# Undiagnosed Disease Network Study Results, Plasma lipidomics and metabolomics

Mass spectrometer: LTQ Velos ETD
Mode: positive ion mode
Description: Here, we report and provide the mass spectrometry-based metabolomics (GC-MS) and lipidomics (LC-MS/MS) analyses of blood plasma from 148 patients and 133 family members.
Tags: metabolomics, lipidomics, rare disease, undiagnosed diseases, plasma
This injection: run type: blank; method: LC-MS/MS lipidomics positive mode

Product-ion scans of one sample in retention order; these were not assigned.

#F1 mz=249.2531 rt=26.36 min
mz,intensity
118.1264,999
123.1376,32
132.8922,28
161.1738,25
176.1574,24
189.1429,47
191.1571,48
203.2179,87
207.1490,46
213.2611,37
221.2093,61
231.1649,387

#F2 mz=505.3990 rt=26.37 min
mz,intensity
95.0849,909
97.0638,494
109.1009,603
121.1006,709
123.0417,520
123.0795,493
123.1166,999
135.1174,603
151.1478,490
177.2283,458
190.2007,488
380.3068,503
478.2591,826
487.4533,585

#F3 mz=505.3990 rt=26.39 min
mz,intensity
253.0261,81
417.3879,125
431.4090,66
445.2789,324
447.2832,235
459.4427,89
461.3370,86
469.4440,102
477.4601,92
478.3784,76
486.5320,157
487.4206,999
488.2760,286
497.0274,71

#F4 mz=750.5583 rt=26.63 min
mz,intensity
320.3494,87
356.3711,89
366.4153,56
412.4665,63
454.5013,59
493.4907,60
507.5446,48
689.7095,70
690.6221,75
692.5722,55
702.7606,71
714.8091,249
731.8172,204
732.8660,999

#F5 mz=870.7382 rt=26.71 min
mz,intensity
395.3123,43
397.3051,75
423.3127,77
425.3530,225
441.3546,174
523.5167,134
537.5279,114
551.5146,999
565.5510,58
654.4922,44
669.6248,145
680.6038,38
698.6115,73
870.7419,376

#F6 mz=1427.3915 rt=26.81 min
mz,intensity
325.0163,273
341.0109,310
342.0750,268
355.0746,806
356.1001,531
429.0688,999
430.1066,555
431.1649,570
503.1793,468
504.1300,366
505.0942,253
1408.2687,471
1409.2748,605
1410.3003,498

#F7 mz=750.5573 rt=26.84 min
mz,intensity
283.3413,58
479.3547,84
493.3202,84
494.4670,74
507.4913,82
620.3794,56
689.6324,170
690.5433,118
692.4604,112
714.7682,118
715.5464,77
731.6577,317
732.7321,999
733.6578,125

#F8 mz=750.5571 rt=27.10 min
mz,intensity
479.5147,75
493.3179,105
507.5847,129
663.5649,65
665.2203,105
689.5778,149
690.6511,268
692.6529,139
706.2086,111
714.5430,111
715.5530,68
731.8041,427
732.8389,999
733.7767,138

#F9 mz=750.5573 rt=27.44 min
mz,intensity
479.5505,37
493.4748,30
663.6469,29
665.4680,33
689.8575,81
690.7286,86
691.9232,40
692.6257,50
706.7007,39
714.2501,34
715.1450,54
731.8340,128
732.8877,999
733.6223,66

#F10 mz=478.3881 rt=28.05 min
mz,intensity
391.3316,95
415.3753,101
418.5096,215
419.3586,202
420.2769,225
421.2704,101
433.4026,81
434.7479,79
442.3217,242
443.3090,177
459.4381,340
460.3894,930
461.3841,999
478.3931,744

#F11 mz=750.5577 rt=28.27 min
mz,intensity
283.2330,63
479.5220,61
493.5113,58
620.5442,53
665.2231,103
689.6304,88
690.6720,139
691.8550,46
692.6158,85
714.5413,45
715.6922,76
731.6961,161
732.8065,999
733.7229,251

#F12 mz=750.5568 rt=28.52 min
mz,intensity
493.4171,90
494.3788,56
618.5625,60
620.5961,104
662.4496,66
665.4548,174
689.6633,163
690.5546,176
692.6317,167
705.5399,64
714.9716,81
731.8738,214
732.7716,999
733.6039,133

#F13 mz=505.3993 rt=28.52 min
mz,intensity
95.0850,876
99.0803,661
123.0411,751
123.0809,643
123.1164,999
221.8124,598
244.1093,616
250.2496,728
270.7568,633
345.8736,599
389.2891,737
463.1447,624
476.3763,630
487.4554,727

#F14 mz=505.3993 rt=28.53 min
mz,intensity
401.3237,77
417.3981,108
445.2125,297
446.4745,81
447.2997,216
459.4393,87
461.3741,124
469.3585,93
470.2959,91
478.3716,102
486.5677,185
487.4361,999
488.4334,259
496.7887,120

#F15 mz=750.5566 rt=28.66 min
mz,intensity
283.3019,68
480.4969,59
493.5277,70
507.5980,56
620.5880,71
663.6310,73
665.2723,231
689.9028,209
690.6857,240
692.5088,131
714.6362,56
731.6985,210
732.8035,999
733.7345,212

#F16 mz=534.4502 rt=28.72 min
mz,intensity
404.3118,133
439.3250,131
449.2865,139
471.3230,98
474.2411,246
475.3109,138
476.3566,233
490.3704,121
498.3544,141
499.2481,325
515.7266,195
516.5909,999
517.3362,971
525.5139,236

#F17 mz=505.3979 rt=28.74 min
mz,intensity
375.2846,69
417.3750,116
429.3504,62
431.2644,102
445.2854,342
446.2485,75
447.2369,275
459.3975,77
461.5511,74
469.3898,119
486.5309,109
487.4169,999
488.4085,200
497.0271,108

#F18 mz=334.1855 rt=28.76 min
mz,intensity
101.1174,133
113.0478,125
115.1244,213
149.0737,113
167.1979,106
171.0043,112
215.2315,576
271.1998,110
274.2979,359
290.2063,86
299.1599,87
306.3488,106
316.2369,999
317.2442,714

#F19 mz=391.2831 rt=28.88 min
mz,intensity
71.0925,117
113.0610,336
149.0090,999
150.0242,464
166.9867,276
167.9716,109
261.1908,84
262.1363,151
279.1695,415
280.1122,723
332.2562,98
373.2709,88
374.2801,390
375.2260,240

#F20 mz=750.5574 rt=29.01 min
mz,intensity
102.1272,276
247.1721,135
255.2338,190
283.2627,430
311.2929,289
323.1433,152
374.8142,146
382.4037,141
454.3413,143
551.3130,146
618.4519,140
658.5016,204
728.6691,152
732.7559,999

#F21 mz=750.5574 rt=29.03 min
mz,intensity
620.4586,62
664.6456,38
665.3539,122
689.5082,68
690.6048,167
692.4891,132
706.3015,48
714.0499,59
715.3210,70
731.9179,144
732.6660,468
733.5074,89
741.3251,37
750.5527,999

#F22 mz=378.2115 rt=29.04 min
mz,intensity
97.0642,523
99.0438,933
101.0601,685
107.0852,505
109.1008,469
113.0585,510
123.0796,758
141.0900,483
246.1261,441
317.9346,454
360.1139,773
360.1803,670
360.2661,999
368.2805,436

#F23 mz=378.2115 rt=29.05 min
mz,intensity
97.1166,103
123.0587,134
141.1680,100
195.1729,119
293.2042,144
318.1718,350
319.2359,112
320.1874,153
334.2608,99
336.3712,98
343.2638,137
359.4393,208
360.2717,999
361.2165,531

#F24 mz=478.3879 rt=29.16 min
mz,intensity
293.2201,90
391.3943,103
393.1638,181
415.2816,97
418.3374,245
419.4012,254
420.3030,183
421.2115,135
433.4266,108
435.3489,102
443.3127,270
459.4623,279
460.4263,886
461.3115,999

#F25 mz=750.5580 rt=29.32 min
mz,intensity
99.0447,239
102.1276,382
120.1109,174
121.8748,167
177.1092,183
180.1665,204
269.2440,185
283.2628,635
323.8425,186
382.2917,175
384.8859,231
524.2026,200
732.7584,999

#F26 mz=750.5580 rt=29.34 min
mz,intensity
479.4460,127
620.5524,130
665.3864,274
675.9792,91
687.6147,89
689.8178,167
690.6526,302
691.6258,97
692.5416,194
704.5901,97
714.1206,106
732.0403,312
732.8470,999
733.6940,151

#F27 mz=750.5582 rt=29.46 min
mz,intensity
102.1273,306
116.0143,181
164.9130,175
178.0822,161
269.2481,192
283.2606,376
311.2930,204
337.3958,205
338.7270,163
382.4084,221
686.9864,190
689.5327,293
690.4993,173
732.7598,999

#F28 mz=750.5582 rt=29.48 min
mz,intensity
591.4133,84
620.5263,88
665.3240,235
676.3243,118
678.4166,82
687.5701,85
689.7365,162
690.5685,344
692.5549,258
714.5679,147
715.4569,147
731.6690,225
732.7738,999
733.6553,282

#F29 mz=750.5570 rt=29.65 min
mz,intensity
493.5121,149
620.4349,190
650.6251,124
663.5781,137
665.4078,198
676.4919,152
689.4517,251
690.4242,563
692.4886,184
706.5289,185
714.3730,199
731.7482,384
732.7025,999
733.4977,369

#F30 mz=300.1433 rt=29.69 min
mz,intensity
199.1474,219
200.0601,211
212.1053,69
215.0271,84
240.1669,241
241.1219,113
243.3065,64
254.1379,83
255.2018,81
258.1603,140
258.9869,60
264.1794,86
282.1741,872
283.1641,999

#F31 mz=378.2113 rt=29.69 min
mz,intensity
99.0436,736
101.0597,527
104.0247,350
108.9640,434
123.0804,642
164.1058,516
181.1187,450
221.9673,408
314.1330,400
336.9377,448
359.2500,527
360.1170,811
360.1925,579
360.2884,999

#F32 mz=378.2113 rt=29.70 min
mz,intensity
97.0978,137
99.1234,137
195.1917,173
248.1169,163
290.2253,111
293.0876,214
318.2343,411
320.2073,123
332.2032,111
334.2538,110
343.3216,229
359.3918,204
360.2713,999
361.2725,657

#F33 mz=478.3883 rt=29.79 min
mz,intensity
390.3923,123
393.0966,236
415.3751,114
417.3206,116
418.2631,323
419.2733,303
420.3391,194
421.2271,148
433.3802,182
443.3969,140
459.4146,248
460.4559,999
461.2863,957
478.3852,928

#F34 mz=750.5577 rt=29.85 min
mz,intensity
102.1274,431
255.2328,358
283.2628,685
311.2885,450
359.6947,359
371.4398,444
411.5035,374
475.6895,352
516.3814,352
632.4225,364
642.6113,354
689.5309,714
729.5842,341
732.7556,999

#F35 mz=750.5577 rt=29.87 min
mz,intensity
493.5695,119
522.4210,126
620.3978,211
665.3356,333
688.9012,113
689.6871,301
690.6367,330
692.5826,212
704.4708,167
714.4108,111
715.9478,126
731.9222,320
732.7689,999
733.5757,292

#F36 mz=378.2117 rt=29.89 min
mz,intensity
99.0467,107
111.0953,129
113.1470,118
115.1422,128
123.1005,101
141.1500,130
195.2071,103
293.0702,98
318.0117,261
332.1462,111
342.0752,97
359.2198,127
360.2446,999
361.1716,485

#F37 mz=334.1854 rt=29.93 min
mz,intensity
105.0351,100
113.0523,136
141.1135,107
171.2162,100
203.1865,270
204.2180,100
215.1768,496
249.1688,120
274.2144,202
275.1049,95
298.2819,135
299.2327,97
316.1941,999
317.1557,612

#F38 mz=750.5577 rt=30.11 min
mz,intensity
620.4582,115
662.4575,129
665.2841,345
676.4390,109
689.7757,320
690.6488,364
691.6903,160
692.5542,141
706.3344,124
714.6971,130
715.6096,166
731.8965,438
732.7882,999
733.7851,172

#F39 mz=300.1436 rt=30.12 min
mz,intensity
199.1506,198
200.0602,187
211.1016,57
239.2029,57
240.2140,163
241.1678,56
242.0675,94
243.3080,68
254.2505,68
265.1697,70
272.3061,71
281.3370,132
282.2129,999
283.1715,962

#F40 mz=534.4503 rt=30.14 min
mz,intensity
186.1145,87
404.2145,90
439.2847,107
449.1678,120
471.1517,85
474.2712,153
475.2560,166
476.2864,172
488.4340,123
499.3824,296
515.7060,142
516.5131,690
517.3002,999
525.5376,293

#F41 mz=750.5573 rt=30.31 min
mz,intensity
102.1273,517
127.1135,213
133.0837,242
168.9210,237
255.2337,360
269.2473,421
279.8361,224
283.2614,937
403.7342,253
597.2516,250
680.9754,242
690.5325,316
732.7607,972
750.5526,999

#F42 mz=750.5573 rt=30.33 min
mz,intensity
283.3272,136
507.5230,155
522.7169,114
665.2675,383
687.4446,115
689.7986,285
690.7057,505
692.5608,258
706.6938,129
714.5250,227
715.5701,123
732.0959,493
732.7844,999
733.6655,379

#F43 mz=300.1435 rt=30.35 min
mz,intensity
199.1124,376
200.0542,193
212.1228,84
226.1459,78
240.1320,153
241.2163,139
242.2484,78
254.2318,123
257.2393,68
258.1462,160
265.2174,67
272.2216,66
282.2558,999
283.1589,931

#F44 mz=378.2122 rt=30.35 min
mz,intensity
91.0957,421
99.0440,999
113.0597,553
123.0799,889
141.0907,507
231.2941,358
244.2490,363
248.0601,387
254.7924,387
279.1737,377
318.2059,649
360.1134,666
360.2036,725
360.2589,937

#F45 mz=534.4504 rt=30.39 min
mz,intensity
439.2376,118
446.3333,130
449.2724,181
474.3435,197
475.2700,121
476.3447,167
477.2736,104
490.3565,105
499.2902,308
515.6970,193
516.5315,709
517.3153,999
525.2320,174
526.0082,198

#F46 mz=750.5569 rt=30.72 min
mz,intensity
620.4501,220
636.5248,115
662.4233,134
663.5944,132
665.3682,397
676.5632,135
689.7999,331
690.6260,516
692.1929,424
714.7744,147
715.6100,151
731.8840,479
732.6841,999
733.5593,299

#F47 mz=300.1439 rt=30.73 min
mz,intensity
199.1628,264
200.1422,308
237.1934,69
240.2155,233
242.0558,76
244.2281,64
254.2939,119
256.2835,72
258.2652,155
264.2495,99
265.1508,93
281.3324,80
282.2292,996
283.1450,999

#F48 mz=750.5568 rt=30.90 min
mz,intensity
95.0860,244
97.0753,210
98.0233,195
102.1277,237
109.1003,219
136.8824,190
146.1655,204
264.2595,187
269.2458,301
283.2617,554
320.3324,211
487.5739,205
732.7552,543
750.5546,999

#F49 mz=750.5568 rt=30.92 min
mz,intensity
493.3939,142
620.5236,164
632.4698,96
665.3076,311
676.5834,95
689.6347,265
690.5199,379
692.4442,231
704.6893,91
706.4900,122
715.3930,103
731.6291,346
732.6814,999
733.6987,232

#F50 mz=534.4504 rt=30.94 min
mz,intensity
446.4123,117
447.3930,124
449.3862,172
474.4270,221
475.3196,172
476.3080,194
477.1867,140
490.3720,111
498.3867,113
499.3623,269
515.6592,117
516.5028,855
517.3849,999
525.6617,427

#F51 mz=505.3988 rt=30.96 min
mz,intensity
417.4586,136
420.1685,96
443.4677,157
445.1714,524
446.3481,161
447.2565,331
459.3313,92
461.3792,99
469.2812,164
470.5236,123
486.6855,250
487.4248,999
488.3476,326
496.9688,159

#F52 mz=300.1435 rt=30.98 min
mz,intensity
168.0998,64
169.1970,85
199.0970,349
200.1580,261
240.0385,244
242.0505,73
254.2448,125
256.1658,65
258.2043,181
265.2381,132
272.1522,76
281.2824,81
282.2268,989
283.1620,999

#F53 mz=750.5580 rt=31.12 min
mz,intensity
102.1276,958
122.9868,278
195.0990,299
269.2505,375
283.2603,505
480.4240,294
482.3070,295
500.5439,307
547.2715,277
689.5328,433
693.9266,316
699.2905,278
708.3249,291
732.7605,999

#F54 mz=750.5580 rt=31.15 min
mz,intensity
618.5470,91
620.5321,205
665.3126,418
687.5172,117
688.8059,88
689.5868,195
690.6176,531
692.4811,216
706.7152,91
714.2847,93
715.3753,121
731.7955,285
732.7004,999
733.6691,313

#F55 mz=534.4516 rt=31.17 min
mz,intensity
439.1280,82
447.4216,94
449.1182,198
474.3212,315
475.2518,100
476.4615,208
488.4297,79
491.3605,79
498.4137,108
499.3338,270
515.7931,99
516.5347,991
517.3578,999
525.5629,289

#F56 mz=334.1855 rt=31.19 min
mz,intensity
97.0075,146
99.0266,89
151.1347,105
169.1980,123
215.1333,702
246.1444,98
249.0200,192
260.2245,85
274.2207,234
276.2196,114
288.3109,148
299.1753,142
316.2668,999
317.2231,576

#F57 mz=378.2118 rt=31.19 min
mz,intensity
99.0436,801
101.0593,518
123.0795,501
157.0853,429
172.0725,381
199.1345,397
257.2646,482
277.1171,431
359.2029,472
359.2579,529
359.3358,421
360.1144,880
360.1816,501
360.2547,999

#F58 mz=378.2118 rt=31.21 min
mz,intensity
97.0661,110
113.0283,145
115.1280,106
123.1481,104
195.2246,102
248.1566,138
290.3376,103
293.1011,125
318.1936,415
320.2895,123
342.2371,124
343.2142,156
360.3053,999
361.3285,594

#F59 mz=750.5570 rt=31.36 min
mz,intensity
102.1270,485
183.1299,281
202.9921,287
254.1495,245
271.1428,259
283.2628,790
284.2832,308
302.8280,280
374.1292,271
432.8801,300
462.4363,244
468.0340,271
626.5861,279
732.7662,999

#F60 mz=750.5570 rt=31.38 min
mz,intensity
620.4118,64
662.5481,66
665.1873,140
676.4174,68
689.7368,127
690.6760,204
692.4434,133
706.3859,95
714.3901,59
715.4460,98
731.6763,141
732.6818,555
733.5320,184
750.5464,999

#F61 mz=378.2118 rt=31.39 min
mz,intensity
97.0643,593
99.0437,999
101.0594,524
109.0651,432
109.0997,547
123.0804,599
137.0642,412
318.1800,410
318.2058,436
359.2617,537
360.1122,691
360.1857,661
360.2437,987
360.2924,536

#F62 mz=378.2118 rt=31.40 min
mz,intensity
98.9486,194
113.0256,151
115.0750,169
157.1309,111
195.1069,158
289.2515,127
318.1794,248
319.2103,112
320.2222,143
342.1169,148
343.1057,130
359.3239,281
360.2569,999
361.2109,501

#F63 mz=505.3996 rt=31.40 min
mz,intensity
95.0852,474
97.1008,593
109.1009,968
111.1170,487
121.0997,417
123.0415,690
123.0798,653
123.1170,400
215.1266,394
417.2941,463
445.3674,554
478.2599,999
487.4243,484
487.4530,561

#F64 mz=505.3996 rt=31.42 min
mz,intensity
319.2744,65
375.2688,80
417.3344,131
443.4449,87
445.2899,282
447.2909,240
459.3153,82
461.2374,113
469.3224,127
470.2608,69
486.2697,109
487.3857,999
488.3399,306
496.8520,115

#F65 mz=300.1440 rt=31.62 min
mz,intensity
142.8818,44
199.0741,261
200.1120,200
226.1761,45
240.1906,124
241.0888,60
242.0884,56
243.2062,60
254.1976,75
256.0771,57
264.2132,60
282.2735,735
283.2329,806
300.1424,999

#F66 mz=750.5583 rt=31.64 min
mz,intensity
479.4125,60
493.3903,82
662.1298,87
665.2815,150
688.3155,74
689.4866,138
690.5037,193
692.5285,66
714.4337,78
715.5715,57
731.8786,127
732.6398,409
733.6182,140
750.5544,999

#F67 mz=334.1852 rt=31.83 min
mz,intensity
97.0645,91
99.0434,138
104.9924,185
169.0846,95
215.1275,999
237.1760,58
241.2726,125
256.0354,57
274.1315,57
274.1811,72
297.0885,60
316.1902,210
316.2239,119
316.2616,61

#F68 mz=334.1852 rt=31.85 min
mz,intensity
101.1226,187
157.1799,134
169.0322,129
171.1456,209
215.2415,698
249.1061,128
257.1989,144
274.2480,399
276.0562,166
288.2569,176
299.1899,192
306.1885,149
316.2400,999
317.1971,790

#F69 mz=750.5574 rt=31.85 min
mz,intensity
102.1280,419
255.2318,533
269.2464,635
272.1375,340
283.2637,827
291.3608,311
308.1945,348
416.7516,374
439.1267,350
524.0529,321
564.2573,339
689.5281,452
732.7645,999
737.4240,316

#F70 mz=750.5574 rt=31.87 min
mz,intensity
479.5644,90
620.5132,93
661.5331,103
664.7450,117
665.3709,391
687.3011,105
689.5987,287
690.4210,447
692.4773,216
706.3591,180
714.0520,93
731.7714,461
732.6781,999
733.5314,294

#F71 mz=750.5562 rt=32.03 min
mz,intensity
102.1268,402
127.9708,240
283.2588,556
325.9567,323
356.6826,305
419.8906,302
426.3562,279
519.1216,331
520.7766,343
620.5995,324
658.5423,336
732.7610,999

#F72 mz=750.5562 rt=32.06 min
mz,intensity
493.4759,120
620.5684,167
663.6556,110
665.2034,283
689.7425,226
690.5750,392
691.5781,129
692.5645,216
714.4740,170
715.6362,164
731.7350,297
732.6874,999
733.6905,147
741.6797,102

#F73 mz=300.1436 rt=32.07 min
mz,intensity
123.1084,72
199.0840,298
200.1338,225
225.2136,58
226.1938,85
240.2673,178
241.2282,58
242.1339,91
254.2036,104
257.1626,77
264.1993,86
265.1506,131
282.1679,999
283.1201,974

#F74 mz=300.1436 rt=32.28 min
mz,intensity
170.2170,70
199.1508,202
200.0725,227
225.1411,88
240.1837,187
241.0296,91
242.0836,68
254.1784,147
255.2741,72
258.2269,163
265.1461,75
272.0331,71
282.2199,943
283.1465,999

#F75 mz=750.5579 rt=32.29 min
mz,intensity
102.1273,617
188.8614,275
224.1999,252
251.1234,304
283.2622,653
304.0225,284
309.2818,426
311.2954,327
400.7320,278
436.2346,316
469.4131,292
611.7023,339
726.6515,289
732.7642,999

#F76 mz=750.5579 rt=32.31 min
mz,intensity
507.4323,168
662.5036,145
663.5314,140
665.3137,361
689.7899,298
690.6029,451
692.3436,250
714.4780,188
715.4485,232
723.3901,177
731.6580,297
732.7216,999
733.5260,239
741.4059,130

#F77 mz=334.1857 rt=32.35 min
mz,intensity
101.1392,102
109.1333,152
113.1317,126
115.1531,188
169.1558,149
171.0982,204
215.2387,630
249.0382,99
274.2465,407
276.1219,120
292.1109,113
299.1456,184
316.2039,999
317.1847,551

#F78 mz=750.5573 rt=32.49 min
mz,intensity
102.1278,286
111.9367,223
196.2021,251
200.9265,218
227.8344,209
279.0529,214
283.2619,608
427.2348,222
436.3566,217
439.8451,236
641.4329,241
689.5411,417
732.7618,999
750.5486,431

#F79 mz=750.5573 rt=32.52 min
mz,intensity
493.4510,195
620.4961,207
663.5990,107
665.3405,398
687.5417,109
689.6057,319
690.5376,367
692.6270,222
706.6581,125
713.8606,108
715.7332,163
731.8002,457
732.7393,999
733.5852,252

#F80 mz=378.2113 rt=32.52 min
mz,intensity
93.9488,408
97.0641,810
99.0438,999
101.0590,786
113.0591,511
138.0912,401
141.0910,671
159.1767,390
318.2067,663
360.1084,765
360.2195,928
360.2749,502
375.4092,481

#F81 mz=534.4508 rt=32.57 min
mz,intensity
446.3220,130
447.3556,102
449.1890,187
452.4596,102
474.3255,282
475.2787,177
476.2781,145
498.3851,110
499.3425,275
515.7067,116
516.5016,720
517.3798,999
525.2888,217
526.0395,187

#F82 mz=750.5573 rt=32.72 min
mz,intensity
99.0446,233
102.1275,477
118.1248,200
133.1029,228
180.1809,217
255.2339,327
283.2629,608
464.3817,217
472.0664,207
724.7421,278
732.7584,902
750.5603,999

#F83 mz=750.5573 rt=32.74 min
mz,intensity
283.2236,72
620.4095,129
650.4036,72
662.5072,110
665.2626,211
687.3553,164
689.7332,203
690.5030,432
691.4840,83
692.4219,198
715.2040,141
731.8561,288
732.7042,999
733.6547,231

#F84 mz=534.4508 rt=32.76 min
mz,intensity
439.2068,95
449.1316,226
452.3051,103
474.2822,247
475.2789,256
476.5041,192
477.3182,86
490.2705,120
498.1162,93
499.3398,318
515.4585,109
516.4677,999
517.2711,926
525.4480,292

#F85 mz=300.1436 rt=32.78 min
mz,intensity
168.1980,77
198.9955,218
200.0809,185
210.0166,67
212.1385,121
240.1975,302
241.1107,103
243.2758,68
254.1263,111
257.9851,178
265.3145,72
281.3082,128
282.1523,976
283.1166,999

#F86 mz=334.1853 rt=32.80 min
mz,intensity
101.1098,100
113.1147,112
167.0947,106
169.1673,99
171.2190,114
215.1127,360
234.2422,110
249.1521,81
274.2323,148
288.2177,132
298.2010,97
299.2957,144
316.2213,999
317.2294,492

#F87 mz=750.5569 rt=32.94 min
mz,intensity
102.1272,338
133.0865,218
175.1523,188
177.0536,179
186.0670,187
269.2449,334
283.2608,349
283.3276,233
321.9484,172
732.7600,999

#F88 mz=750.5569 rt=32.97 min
mz,intensity
283.2844,152
562.3682,109
620.5443,130
665.3958,400
676.5470,146
689.7131,398
690.6199,278
692.4529,308
706.5813,117
714.5311,249
715.4743,135
731.9068,349
732.7878,999
733.6287,144

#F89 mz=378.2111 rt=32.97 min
mz,intensity
95.0857,564
97.8974,338
99.0440,999
109.1002,484
141.0929,508
174.0493,409
293.8634,348
305.1246,338
318.7081,362
319.1875,444
360.1114,893
360.2729,722

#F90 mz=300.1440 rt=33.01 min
mz,intensity
199.1372,337
200.1601,247
225.2124,80
237.2323,66
240.2425,245
243.2967,86
254.1469,110
256.1678,63
258.2526,76
265.2232,125
272.0746,83
281.0741,109
282.1946,955
283.2564,999

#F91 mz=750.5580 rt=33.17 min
mz,intensity
493.5095,113
576.3799,153
620.4526,155
634.0189,115
663.8009,156
665.2515,239
689.5308,277
690.5389,383
692.4458,408
714.5142,223
723.8654,139
731.9130,471
732.7291,999
733.5707,266
